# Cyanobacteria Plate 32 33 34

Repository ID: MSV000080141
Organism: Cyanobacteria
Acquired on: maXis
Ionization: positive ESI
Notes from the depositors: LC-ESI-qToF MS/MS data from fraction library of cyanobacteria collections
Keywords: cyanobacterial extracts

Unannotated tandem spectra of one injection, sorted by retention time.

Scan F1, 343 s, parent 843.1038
140.053  3
263.120  5
285.105  9
395.073  64
396.075  17
397.071  58
398.071  12
399.065  8
400.069  4
431.049  69
432.050  15
433.047  100
434.049  17
435.043  31
436.048  4
437.036  4

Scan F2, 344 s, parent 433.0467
124.073  7
140.053  12
263.122  6
395.072  100
396.073  24
397.069  56
398.073  18
399.066  10
431.049  21
433.049  32

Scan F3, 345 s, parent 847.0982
263.116  7
264.135  5
395.072  56
396.073  15
397.069  100
398.073  25
399.065  52
400.065  15
431.047  32
432.055  18
433.046  99
434.047  26
435.043  90
436.052  18
437.042  34
438.039  9

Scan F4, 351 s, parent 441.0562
98.006  8
107.071  5
122.975  6
124.023  4
125.030  7
126.036  22
127.037  4
129.011  9
131.008  4
140.052  100
141.060  17
405.079  7
441.056  60

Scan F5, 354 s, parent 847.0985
263.122  3
264.125  4
285.100  6
395.073  42
396.073  14
397.070  69
398.071  24
399.068  26
399.129  5
400.070  8
431.048  24
432.052  11
433.046  100
434.049  25
435.043  82
436.046  12
437.039  18
438.043  6
845.111  4

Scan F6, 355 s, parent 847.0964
263.124  6
285.102  7
395.072  53
396.074  20
397.070  92
398.074  22
399.067  40
400.070  3
431.049  17
432.051  8
433.047  100
434.050  31
435.043  49
436.046  17
437.038  15
438.043  4

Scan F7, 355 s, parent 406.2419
115.031  4
115.054  4
117.070  11
122.977  14
125.015  5
140.053  27
145.064  7
148.991  4
153.047  36
154.053  4
181.041  19
189.023  20
217.018  9
252.995  100
253.998  4
263.121  5
373.090  17

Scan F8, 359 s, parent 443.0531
98.004  22
99.011  7
107.074  13
112.021  6
124.022  5
125.030  7
126.037  27
129.011  13
131.009  5
140.052  100
141.060  13
142.049  7
405.077  8
407.068  9
441.055  63
443.054  65

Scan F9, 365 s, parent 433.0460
140.052  12
263.122  7
285.103  28
286.105  3
287.098  4
321.079  5
395.072  52
396.074  11
397.069  46
398.071  7
399.069  5
431.049  66
433.046  100

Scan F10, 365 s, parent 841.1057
140.053  4
263.122  12
285.104  46
286.107  5
395.074  65
396.076  13
397.070  44
398.073  6
399.066  5
431.052  96
432.053  32
433.049  100
434.049  29
435.044  37
436.046  4

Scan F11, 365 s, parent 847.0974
263.121  6
285.104  25
286.106  7
395.072  15
396.075  5
397.070  33
398.072  9
399.067  12
431.049  25
432.051  9
433.047  100
434.049  27
435.045  84
436.046  18
437.041  14

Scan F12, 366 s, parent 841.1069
263.122  10
285.104  38
286.107  5
395.074  57
396.076  12
397.071  37
398.072  5
399.067  4
431.052  99
432.053  30
433.049  100
434.050  24
435.044  30
436.046  4
